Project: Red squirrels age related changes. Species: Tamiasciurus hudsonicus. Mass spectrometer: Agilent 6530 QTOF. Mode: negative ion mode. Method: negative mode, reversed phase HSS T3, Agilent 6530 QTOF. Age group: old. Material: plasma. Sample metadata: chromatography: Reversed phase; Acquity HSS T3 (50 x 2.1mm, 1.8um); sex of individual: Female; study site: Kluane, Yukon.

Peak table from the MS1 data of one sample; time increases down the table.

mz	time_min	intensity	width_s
207.836	2.41	2.0e3	36
164.940	2.45	1.7e3	8
232.976	2.48	4.1e3	26
293.054	2.50	5.4e3	4
215.033	2.50	4.6e3	4
289.945	2.50	3.7e3	3
291.941	2.50	2.8e3	3
295.049	2.50	2.3e3	4
300.048	2.50	2.2e3	3
217.028	2.50	2.1e3	5
564.195	2.51	2.5e3	3
216.981	2.51	2.4e3	15
683.267	2.51	2.2e3	3
445.121	2.51	1.8e3	6
222.030	2.52	7.0e3	9
237.067	2.52	2.2e3	11
300.046	2.52	2.6e3	10
245.114	2.54	1.7e3	5
419.119	2.55	2.4e3	7
351.132	2.57	9.6e3	7
260.059	2.57	3.1e3	9
376.047	2.57	2.8e3	5
109.029	2.57	3.6e3	7
200.048	2.57	2.6e3	5
400.962	2.57	1.6e3	6
413.104	2.57	1.6e3	7
224.027	2.58	2.7e3	8
235.073	2.59	2.5e3	9
246.945	2.59	1.9e3	9
144.066	2.62	4.9e3	9
256.972	2.62	1.9e3	13
120.996	2.66	2.3e3	7
207.835	2.67	1.6e3	4
190.927	2.67	1.5e3	5
131.035	2.68	5.4e3	9
174.956	2.72	4.5e3	30
430.155	2.73	2.4e3	12
216.983	2.77	1.6e3	8
257.819	2.79	3.2e3	55
255.822	2.79	3.2e3	56
171.066	2.81	4.1e3	7
287.088	2.83	4.2e3	6
277.059	2.83	3.8e3	6
215.021	2.83	2.2e3	3
241.082	2.84	1.5e3	11
162.839	2.88	7.6e3	49
259.005	2.88	2.9e3	5
164.040	2.88	1.9e3	10
160.842	2.89	9.0e3	44
223.028	2.89	4.5e3	6
291.016	2.89	4.1e3	6
280.987	2.89	2.3e3	7
73.030	2.89	2.1e3	14
143.034	2.89	1.8e3	8
180.035	2.89	1.7e3	9
164.836	2.91	2.6e3	46
161.046	2.92	2.1e3	12
145.051	2.97	2.0e3	14
215.035	2.98	1.5e3	5
161.081	3.00	7.4e3	8
158.082	3.02	2.6e3	8
156.067	3.02	2.3e3	6
215.032	3.04	1.7e3	7
130.087	3.05	2.2e3	8
135.031	3.05	1.7e3	10
161.045	3.05	1.7e3	3
205.073	3.06	2.2e3	9
186.113	3.07	4.5e3	7
185.043	3.08	4.1e3	7
175.012	3.09	2.5e3	7
87.046	3.11	2.0e3	6
190.928	3.12	1.7e3	54
246.995	3.14	2.5e3	3
140.986	3.15	3.0e3	62
188.128	3.16	1.9e3	12
255.823	3.17	2.7e3	5
215.034	3.18	1.6e3	23
461.094	3.19	2.5e3	8
164.935	3.19	1.5e3	15
132.049	3.20	1.6e3	10
180.015	3.22	3.1e3	10
205.839	3.23	2.2e3	56
180.973	3.25	1.6e3	59
161.046	3.26	1.8e3	28
246.992	3.31	2.5e3	16
254.080	3.37	4.6e3	8
179.055	3.37	1.7e3	21
286.090	3.38	4.6e3	8
276.062	3.38	3.2e3	8
176.038	3.44	3.3e3	8
207.836	3.48	2.4e3	56
178.978	3.49	2.2e3	59
194.046	3.49	1.8e3	9
174.956	3.53	4.9e3	26
257.100	3.57	2.4e3	4
185.043	3.58	5.2e3	6
175.014	3.58	4.0e3	4
71.051	3.58	1.5e3	7
461.094	3.60	3.3e3	5
213.039	3.61	4.5e3	9
253.119	3.62	4.2e3	4
285.095	3.62	3.3e3	3
343.125	3.62	2.5e3	3
205.008	3.62	1.5e3	9
274.042	3.62	2.7e3	4
181.027	3.62	2.7e3	8
335.071	3.62	1.7e3	6
203.010	3.63	3.7e3	8
262.044	3.63	2.0e3	8
444.115	3.64	4.0e3	4
212.002	3.65	3.2e3	8
263.037	3.66	9.0e3	8
167.032	3.66	7.0e3	8
274.045	3.66	2.5e3	3
387.090	3.66	2.3e3	7
313.091	3.67	3.9e3	7
83.051	3.67	3.9e3	7
393.105	3.67	3.7e3	7
127.040	3.67	2.3e3	6
101.061	3.67	2.2e3	6
577.189	3.67	1.6e3	6
221.092	3.67	1.5e3	6
841.306	3.67	4.5e3	6
189.076	3.67	4.2e3	7
249.088	3.67	2.4e3	7
116.052	3.67	2.0e3	5
868.264	3.67	2.0e3	6
389.113	3.67	2.0e3	5
207.071	3.67	1.6e3	5
433.145	3.68	4.4e3	6
243.052	3.68	3.4e3	7
870.259	3.68	3.1e3	6
657.221	3.68	2.8e3	6
655.227	3.68	2.4e3	6
651.204	3.68	2.4e3	5
487.113	3.68	2.3e3	7
491.118	3.68	1.9e3	7
61.989	3.68	1.5e3	9
667.177	3.68	1.4e3	6
839.309	3.69	2.3e3	6
497.139	3.69	1.6e3	7
649.210	3.69	1.5e3	5
299.072	3.70	3.4e3	9
489.109	3.70	2.3e3	8
322.006	3.71	2.3e3	5
144.067	3.71	1.5e3	9
339.059	3.72	1.6e3	11
389.122	3.72	3.3e3	3
301.067	3.72	2.0e3	10
333.040	3.72	1.8e3	10
288.061	3.72	1.6e3	9
253.062	3.73	3.4e3	6
215.033	3.75	3.0e3	13
375.181	3.77	8.1e3	7
373.093	3.89	1.6e3	10
249.038	3.92	3.5e3	8
239.009	3.92	2.2e3	8
383.121	3.92	2.1e3	9
400.162	3.93	2.6e3	4
281.100	3.94	3.3e3	5
264.110	3.95	3.4e3	4
473.193	3.95	2.6e3	4
161.045	3.95	1.7e3	26
422.114	3.97	1.9e3	4
203.001	3.97	6.0e3	6
131.071	3.97	3.1e3	6
156.066	4.04	6.7e3	6
190.927	4.06	1.5e3	70
355.067	4.07	3.0e3	5
162.838	4.08	9.1e3	12
343.020	4.09	5.0e3	10
375.031	4.09	2.9e3	11
369.014	4.09	2.1e3	10
411.923	4.09	1.7e3	4
593.112	4.10	8.5e3	4
255.822	4.10	4.1e3	12
409.925	4.10	2.1e3	4
321.041	4.10	1.9e3	4
365.001	4.10	1.6e3	10
160.841	4.11	1.0e4	12
164.835	4.11	2.9e3	11
196.010	4.13	1.7e3	6
137.024	4.15	3.7e3	6
156.066	4.15	1.6e3	7
161.045	4.17	2.0e3	16
190.054	4.18	5.2e3	7
164.930	4.18	1.6e3	30
215.033	4.18	1.6e3	6
173.082	4.19	1.8e3	12
247.028	4.26	1.7e3	6
164.928	4.28	1.5e3	3
131.071	4.29	1.9e3	6
180.973	4.29	1.8e3	45
326.982	4.30	2.0e3	13
179.039	4.32	3.5e3	14
222.077	4.33	4.4e3	9
269.066	4.35	9.1e3	8
164.931	4.36	1.5e3	6
158.082	4.38	3.3e3	8
187.059	4.41	1.5e3	3
